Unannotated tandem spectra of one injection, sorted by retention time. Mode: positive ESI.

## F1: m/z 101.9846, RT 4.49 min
56.9655 100
79.0184 47
88.0235 19
70.0131 10

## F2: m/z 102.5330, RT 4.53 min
56.9655 100
79.0184 45
88.0237 22
70.0132 13

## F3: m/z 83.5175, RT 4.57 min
56.0502 100
64.0975 20
55.0550 16

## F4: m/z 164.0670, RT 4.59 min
100.0247 100
141.0245 28
118.0350 26
123.0405 20
82.0142 19
140.9827 8
120.1021 6
141.0321 4
140.0296 3
141.0507 3
56.9656 3
164.0691 3
102.0916 3
139.9828 2
156.0329 2
136.0761 2
91.0544 2
118.0650 2

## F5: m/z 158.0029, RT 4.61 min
125.0025 100
97.0079 66
106.9922 61
78.9975 22
148.0184 14
130.0081 10
120.0235 8
56.9655 6
112.0760 5
112.1123 4
158.0030 4
115.0469 3
70.0658 2

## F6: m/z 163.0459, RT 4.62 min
140.0298 100
163.0458 50
139.9820 26
116.9663 12
80.9455 8
105.0337 8
138.0342 7
122.0192 7
84.9601 4
56.9656 3
98.9561 3

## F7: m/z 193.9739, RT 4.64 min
135.0440 100
58.0658 26
107.0493 19
56.9655 2

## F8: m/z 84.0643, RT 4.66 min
56.0502 100
55.0548 3
69.8960 3
65.0130 3

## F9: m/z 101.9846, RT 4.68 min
56.9655 100
79.0184 52
88.0236 26
70.0131 14

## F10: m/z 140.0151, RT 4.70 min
74.0970 100
56.9655 28
114.0892 11
116.9724 9
116.9654 3
57.9355 3

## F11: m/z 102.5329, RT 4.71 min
56.9655 100
79.0183 37
88.0236 25
70.0132 10

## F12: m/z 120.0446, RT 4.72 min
102.0915 100
120.0443 26
74.0607 7
56.0502 7
58.0660 6

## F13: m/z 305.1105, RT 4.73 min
305.1101 100
71.0588 15
84.9600 6
113.0595 5
259.0898 4
263.9153 4
58.9611 4
69.0008 3

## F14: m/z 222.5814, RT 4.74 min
176.9804 100
199.9964 75
194.9911 13
56.9654 12
202.0387 9
181.9857 9
188.0230 8
103.0068 7
158.9697 6
54.0346 5
184.0279 5
174.9847 4
163.0176 3
121.0171 3
170.0121 3
84.9964 2
97.9915 2

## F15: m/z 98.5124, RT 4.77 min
56.9655 100
70.0657 2

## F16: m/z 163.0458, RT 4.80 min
140.0297 100
163.0456 55
139.9820 23
116.9662 14
80.9455 9
122.0192 7
138.0343 7
105.0336 5
84.9600 5

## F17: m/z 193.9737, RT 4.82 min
135.0440 100
58.0658 25
107.0494 18

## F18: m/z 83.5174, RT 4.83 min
56.0502 100
71.8102 28

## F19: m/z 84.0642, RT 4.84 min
56.0502 100
60.0829 3

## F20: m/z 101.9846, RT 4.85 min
56.9655 100
79.0183 52
88.0235 26
70.0131 14
97.0288 2

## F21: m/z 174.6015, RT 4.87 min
84.9601 100
92.9500 34
113.9637 25
58.9611 23
99.9873 20
122.0195 19
148.0880 18
163.0934 17
102.9705 15
151.0180 12
141.9585 11
99.0035 11
150.0139 10
56.9656 10
159.9690 9
125.9863 9
117.9976 9
123.0229 9
72.9378 7
143.9968 7
130.9974 7
157.0931 6

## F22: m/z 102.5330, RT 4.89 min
56.9655 100
79.0184 41
88.0235 24
70.0131 7

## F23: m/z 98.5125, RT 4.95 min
56.9655 100

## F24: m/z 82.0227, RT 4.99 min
56.9655 100
70.9386 5
70.9351 4
79.0184 3

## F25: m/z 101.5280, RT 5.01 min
56.9655 100
79.0183 50
70.0131 17
88.0235 16
59.0610 2

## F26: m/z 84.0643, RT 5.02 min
56.0502 100
67.0547 3

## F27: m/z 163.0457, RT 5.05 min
140.0297 100
163.0457 56
139.9819 19
116.9662 12
122.0191 8
138.0339 7
80.9454 6
84.9598 5
105.0339 4
56.9655 3

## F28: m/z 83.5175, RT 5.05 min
56.0502 100
64.3753 18
54.7156 18
54.0301 17
52.1211 15

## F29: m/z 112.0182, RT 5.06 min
77.0133 100
89.0023 72
98.0075 55
56.9655 36
68.0081 32
86.0186 24
61.0403 23
70.9422 6
59.9387 4

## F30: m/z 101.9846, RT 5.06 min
56.9655 100
79.0184 48
88.0235 24
70.0131 13

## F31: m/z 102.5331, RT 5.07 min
56.9655 100
79.0184 46
88.0236 18
70.0130 9

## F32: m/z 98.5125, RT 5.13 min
56.9655 100
70.0657 2

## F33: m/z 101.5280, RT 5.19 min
56.9655 100
79.0183 51
70.0131 16
88.0235 16
59.0610 2

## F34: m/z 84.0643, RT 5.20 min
56.0502 100
67.0548 4
71.0378 3
57.0633 3

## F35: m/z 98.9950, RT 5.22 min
56.9654 100

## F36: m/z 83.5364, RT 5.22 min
56.0502 100
55.0548 63
53.5086 44
53.2416 44
80.2488 40
62.7919 39
81.2717 38

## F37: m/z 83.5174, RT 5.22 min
71.5845 100
56.0502 76
78.2401 54
67.4009 49
63.2388 49
53.6810 47
66.7461 45
66.8880 43

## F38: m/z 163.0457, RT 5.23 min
140.0297 100
163.0457 58
139.9821 20
116.9663 9
138.0337 8
122.0190 6
105.0338 6
84.9602 5
80.9453 5
56.9655 3

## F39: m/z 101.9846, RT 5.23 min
56.9655 100
79.0183 50
88.0235 23
70.0131 14

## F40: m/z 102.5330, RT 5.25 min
56.9655 100
79.0183 31
88.0236 16
70.0131 10

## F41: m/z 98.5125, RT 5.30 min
56.9655 100

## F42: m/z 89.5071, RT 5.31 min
72.0813 100
61.0291 25
72.0451 9

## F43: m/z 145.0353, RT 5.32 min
122.0194 100
145.0352 16
97.0079 11
121.9662 7
78.9976 6
60.9871 5
104.0087 4
62.9297 3
140.0300 2

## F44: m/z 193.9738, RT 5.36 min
135.0440 100
58.0658 29
107.0494 20
170.9573 4
152.9471 3

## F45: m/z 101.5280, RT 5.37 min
56.9655 100
79.0183 49
70.0131 18
88.0235 16

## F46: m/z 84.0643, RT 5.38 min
56.0502 100

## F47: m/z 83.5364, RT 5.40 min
56.0501 100
73.0443 42

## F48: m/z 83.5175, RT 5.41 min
70.6141 100
70.6178 100
56.0501 96
50.3312 49
65.0631 46
51.7035 40

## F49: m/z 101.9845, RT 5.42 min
56.9655 100
79.0184 51
88.0235 27
70.0131 12

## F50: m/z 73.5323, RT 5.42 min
56.0502 100
57.0341 71
70.6820 43
64.2279 10
53.6091 9

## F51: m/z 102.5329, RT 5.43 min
56.9655 100
79.0184 43
88.0235 20
70.0131 8

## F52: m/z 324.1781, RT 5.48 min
324.1798 100
280.1801 54
175.1226 46
150.1279 11
282.9041 9
84.9600 8
294.1962 7
121.0882 6
232.9276 6
122.0965 2
250.9368 2
148.1111 2
106.0656 2
158.9273 2
276.9626 2
190.2032 1
61.0101 1

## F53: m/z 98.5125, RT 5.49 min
56.9655 100

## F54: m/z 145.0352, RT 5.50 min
122.0193 100
145.0350 17
97.0079 13
121.9662 8
78.9975 6
104.0088 4
62.9297 4
60.9871 4
140.0299 3
84.9601 2

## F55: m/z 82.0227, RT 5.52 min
56.9655 100
67.5105 17
71.4484 13
79.0185 9
76.5157 6
52.3112 4
67.2198 3
63.2627 3

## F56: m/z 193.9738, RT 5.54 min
135.0440 100
58.0658 28
107.0494 19
170.9579 5
56.9654 3
176.0702 3
152.9473 3
57.0706 2

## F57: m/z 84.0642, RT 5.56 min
56.0502 100
67.0548 5

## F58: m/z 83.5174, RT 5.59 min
56.0501 100
73.0065 25
66.0051 22

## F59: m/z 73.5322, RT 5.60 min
56.0502 100
57.0341 42
71.6235 16
57.0703 8

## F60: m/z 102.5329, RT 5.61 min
56.9655 100
79.0184 34
88.0235 18
70.0131 8

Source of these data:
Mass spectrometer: Q Exactive Plus
State: OK
Extract: methanol/dichloromethane/ethyl acetate/acetonitrile 1:1:1:1
Material: backyard soil
Setting: city: Binger
Method: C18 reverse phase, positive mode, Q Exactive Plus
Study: Universtiy of Oklahoma USA soils 2019
Repository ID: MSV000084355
